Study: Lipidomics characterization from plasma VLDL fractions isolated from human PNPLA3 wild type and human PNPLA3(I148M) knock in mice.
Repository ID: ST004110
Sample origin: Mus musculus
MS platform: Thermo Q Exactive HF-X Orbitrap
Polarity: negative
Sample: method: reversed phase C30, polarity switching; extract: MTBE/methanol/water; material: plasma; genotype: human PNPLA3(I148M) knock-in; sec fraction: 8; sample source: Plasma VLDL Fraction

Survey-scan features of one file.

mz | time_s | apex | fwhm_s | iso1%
535.9352 | 1282 | 6.9e4 | 16 | -
323.0361 | 1282 | 6.8e4 | 8 | -
584.9064 | 1283 | 1.1e5 | 19 | -
538.9260 | 1283 | 8.3e4 | 16 | -
341.1582 | 1283 | 8.1e4 | 8 | -
399.9601 | 1284 | 1.0e5 | 146 | -
442.8945 | 1285 | 1.2e5 | 22 | -
510.8821 | 1285 | 9.3e4 | 7 | -
301.0765 | 1285 | 6.7e4 | 18 | -
500.7850 | 1286 | 1.3e5 | 7 | -
300.0815 | 1286 | 1.3e5 | 19 | -
840.9453 | 1286 | 1.2e5 | 10 | -
421.9427 | 1286 | 6.6e4 | 7 | -
525.4707 | 1286 | 6.2e4 | 7 | -
213.0990 | 1287 | 6.9e4 | 20 | -
593.5886 | 1287 | 1.5e5 | 55 | 48
348.8699 | 1287 | 1.5e5 | 14 | -
622.8613 | 1287 | 1.3e5 | 22 | -
317.9654 | 1287 | 9.9e4 | 51 | -
362.8759 | 1287 | 9.8e4 | 56 | -
247.9833 | 1287 | 8.0e4 | 7 | -
346.9972 | 1287 | 7.5e4 | 13 | -
248.9323 | 1287 | 7.1e4 | 7 | -
269.1400 | 1288 | 8.4e4 | 11 | -
276.1037 | 1288 | 8.3e4 | 30 | -
580.5758 | 1288 | 6.9e4 | 8 | -
248.8299 | 1289 | 1.1e5 | 6 | -
758.9428 | 1289 | 7.8e4 | 19 | -
286.1160 | 1290 | 8.1e4 | 12 | -
539.5055 | 1290 | 6.3e4 | 6 | -
514.9215 | 1291 | 8.7e4 | 13 | -
221.1543 | 1291 | 8.2e4 | 13 | -
854.9609 | 1291 | 8.0e4 | 5 | -
421.9422 | 1291 | 7.8e4 | 7 | -
651.6307 | 1292 | 8.5e4 | 33 | -
212.9876 | 1292 | 8.5e4 | 10 | -
232.9317 | 1293 | 1.1e5 | 34 | -
710.6509 | 1293 | 7.8e4 | 9 | -
578.8702 | 1293 | 5.5e4 | 8 | -
224.8737 | 1294 | 1.6e5 | 50 | -
511.4737 | 1294 | 7.7e4 | 13 | -
219.0983 | 1294 | 7.1e4 | 8 | -
568.8919 | 1294 | 6.5e4 | 3 | -
522.9110 | 1294 | 6.1e4 | 6 | -
239.1292 | 1294 | 5.2e4 | 9 | -
241.0944 | 1295 | 1.5e5 | 8 | -
604.8508 | 1295 | 1.1e5 | 4 | -
258.1211 | 1295 | 9.9e4 | 9 | -
623.5990 | 1295 | 9.9e4 | 55 | -
249.1179 | 1295 | 8.7e4 | 15 | -
538.9261 | 1295 | 6.6e4 | 8 | -
361.1484 | 1295 | 9.6e4 | 11 | -
401.9253 | 1295 | 7.0e4 | 6 | -
212.9106 | 1296 | 1.8e5 | 14 | -
249.0509 | 1296 | 1.6e5 | 6 | -
456.8985 | 1296 | 7.0e4 | 8 | -
713.6209 | 1296 | 5.6e4 | 8 | -
273.1205 | 1297 | 1.3e5 | 64 | -
731.6226 | 1297 | 1.2e5 | 8 | -
227.0281 | 1297 | 1.1e5 | 27 | -
719.5871 | 1297 | 1.0e5 | 10 | -
266.9101 | 1297 | 9.5e4 | 18 | -
510.8823 | 1297 | 8.8e4 | 8 | -
248.8265 | 1297 | 8.5e4 | 7 | -
588.8352 | 1297 | 8.4e4 | 14 | -
466.9444 | 1298 | 7.4e4 | 13 | -
315.0821 | 1299 | 9.4e4 | 5 | -
247.0940 | 1299 | 9.3e4 | 9 | -
539.5048 | 1299 | 6.5e4 | 4 | -
262.0751 | 1300 | 1.4e5 | 4 | -
346.8723 | 1300 | 9.0e4 | 4 | -
508.8931 | 1300 | 6.5e4 | 4 | -
384.0834 | 1301 | 9.5e4 | 18 | -
594.9637 | 1301 | 7.4e4 | 17 | -
854.9603 | 1301 | 6.5e4 | 6 | -
624.8590 | 1301 | 6.3e4 | 7 | -
257.1256 | 1301 | 6.0e4 | 4 | -
542.4858 | 1302 | 8.2e4 | 12 | -
304.1266 | 1302 | 7.9e4 | 5 | -
399.1500 | 1302 | 6.6e4 | 7 | -
290.1106 | 1302 | 6.0e4 | 10 | -
607.6044 | 1302 | 1.3e5 | 111 | -
286.1160 | 1302 | 8.2e4 | 8 | -
301.5262 | 1302 | 7.5e4 | 24 | -
442.8947 | 1303 | 1.0e5 | 18 | -
421.9423 | 1303 | 8.5e4 | 14 | -
269.1397 | 1303 | 7.4e4 | 4 | -
467.9481 | 1304 | 1.2e5 | 5 | -
314.1088 | 1304 | 7.8e4 | 7 | -
262.1237 | 1304 | 7.4e4 | 21 | -
399.9601 | 1305 | 1.1e5 | 28 | -
736.5856 | 1305 | 1.1e5 | 38 | -
426.9513 | 1305 | 9.2e4 | 22 | -
724.6899 | 1305 | 8.6e4 | 22 | -
656.8858 | 1306 | 1.2e5 | 32 | -
454.4352 | 1306 | 7.4e4 | 9 | -
294.1793 | 1307 | 9.6e4 | 19 | -
248.9491 | 1308 | 1.9e5 | 5 | -
651.6301 | 1308 | 1.1e5 | 5 | -
248.7296 | 1308 | 1.1e5 | 8 | -
212.9876 | 1308 | 9.4e4 | 16 | -
623.5993 | 1308 | 9.3e4 | 22 | -
294.0976 | 1308 | 7.8e4 | 6 | -
737.5806 | 1308 | 7.5e4 | 8 | -
482.4663 | 1308 | 7.5e4 | 3 | -
544.9665 | 1308 | 7.3e4 | 7 | -
228.9052 | 1308 | 6.9e4 | 12 | -
356.9784 | 1308 | 4.7e4 | 6 | -
262.0750 | 1309 | 1.6e5 | 5 | -
346.8721 | 1309 | 1.4e5 | 7 | -
375.1641 | 1309 | 9.6e4 | 25 | -
333.9386 | 1309 | 8.2e4 | 18 | -
372.1267 | 1309 | 7.7e4 | 15 | -
203.0204 | 1309 | 6.6e4 | 12 | -
679.6617 | 1309 | 1.2e5 | 11 | -
840.9458 | 1309 | 9.5e4 | 13 | -
468.4506 | 1309 | 8.6e4 | 7 | -
317.9655 | 1310 | 9.5e4 | 4 | -
304.1264 | 1310 | 9.1e4 | 5 | -
344.0909 | 1310 | 8.5e4 | 11 | -
568.8922 | 1310 | 8.0e4 | 10 | -
315.0820 | 1311 | 9.4e4 | 14 | -
508.8935 | 1311 | 8.2e4 | 20 | -
539.5048 | 1311 | 8.1e4 | 7 | -
514.4538 | 1312 | 6.9e4 | 4 | -
920.9524 | 1313 | 8.7e4 | 13 | -
204.9699 | 1313 | 8.2e4 | 16 | -
604.8509 | 1313 | 7.8e4 | 16 | -
229.0497 | 1315 | 1.3e5 | 10 | -
656.8861 | 1315 | 1.1e5 | 13 | -
253.0890 | 1315 | 8.1e4 | 7 | -
542.8552 | 1316 | 8.9e4 | 13 | -
208.0493 | 1316 | 8.2e4 | 11 | -
248.9280 | 1316 | 7.9e4 | 8 | -
798.6072 | 1316 | 1.3e5 | 62 | -
625.5773 | 1316 | 1.1e5 | 41 | -
510.8824 | 1316 | 1.0e5 | 22 | -
249.0230 | 1316 | 9.5e4 | 7 | -
249.1202 | 1316 | 8.8e4 | 5 | -
257.1255 | 1316 | 8.6e4 | 13 | -
262.1236 | 1316 | 7.7e4 | 8 | -
756.9452 | 1317 | 1.1e5 | 41 | -
486.9516 | 1317 | 8.3e4 | 7 | -
219.0983 | 1317 | 7.6e4 | 12 | -
228.9940 | 1317 | 6.9e4 | 9 | -
358.0863 | 1318 | 1.1e5 | 20 | -
314.1089 | 1318 | 8.8e4 | 15 | -
323.0363 | 1318 | 8.5e4 | 7 | -
635.6356 | 1319 | 1.0e5 | 21 | -
250.1598 | 1319 | 7.5e4 | 11 | -
362.8760 | 1320 | 7.0e4 | 9 | -
484.9549 | 1321 | 1.3e5 | 89 | -
266.9104 | 1321 | 1.1e5 | 10 | -
724.6902 | 1321 | 7.6e4 | 11 | -
243.1027 | 1322 | 8.4e4 | 5 | -
522.9113 | 1322 | 6.6e4 | 7 | -
292.0903 | 1323 | 1.3e5 | 11 | -
752.7205 | 1323 | 5.5e4 | 7 | -
224.8761 | 1323 | 1.7e5 | 20 | -
249.0102 | 1323 | 1.3e5 | 3 | -
230.0414 | 1323 | 9.7e4 | 45 | -
333.9383 | 1323 | 9.6e4 | 20 | -
485.1619 | 1323 | 7.9e4 | 10 | -
574.8847 | 1323 | 6.6e4 | 16 | -
386.1300 | 1324 | 1.0e5 | 37 | -
383.1183 | 1324 | 8.2e4 | 9 | -
264.9344 | 1325 | 1.1e5 | 35 | -
202.9178 | 1325 | 8.6e4 | 12 | -
556.8709 | 1325 | 7.9e4 | 17 | -
221.1541 | 1325 | 6.5e4 | 11 | -
348.8700 | 1326 | 1.1e5 | 9 | -
273.1205 | 1326 | 1.1e5 | 13 | -
679.6624 | 1326 | 1.1e5 | 16 | -
539.5051 | 1326 | 9.5e4 | 10 | -
213.0991 | 1326 | 6.7e4 | 11 | -
229.1082 | 1326 | 6.6e4 | 11 | -
548.8832 | 1326 | 6.2e4 | 7 | -
279.0098 | 1326 | 6.0e4 | 6 | -
212.9878 | 1327 | 7.0e4 | 7 | -
250.9806 | 1328 | 1.4e5 | 43 | -
225.8969 | 1328 | 8.9e4 | 13 | -
426.9852 | 1328 | 7.9e4 | 11 | -
482.4666 | 1328 | 7.6e4 | 13 | -
262.0751 | 1329 | 1.6e5 | 17 | -
236.9298 | 1330 | 1.5e5 | 19 | -
229.0503 | 1330 | 1.4e5 | 4 | -
300.9761 | 1330 | 1.0e5 | 46 | -
756.9454 | 1330 | 8.2e4 | 13 | -
247.0940 | 1332 | 9.5e4 | 28 | -
719.5870 | 1332 | 9.2e4 | 6 | -
653.6089 | 1332 | 8.4e4 | 9 | -
807.7821 | 1332 | 7.9e4 | 6 | -
535.9350 | 1332 | 7.7e4 | 8 | -
315.1422 | 1332 | 7.5e4 | 5 | -
840.9455 | 1333 | 1.0e5 | 12 | -
454.4354 | 1333 | 9.4e4 | 6 | -
301.5247 | 1333 | 7.6e4 | 7 | -
314.1092 | 1333 | 6.6e4 | 7 | -
421.9423 | 1333 | 5.9e4 | 8 | -
257.1254 | 1334 | 1.1e5 | 39 | -
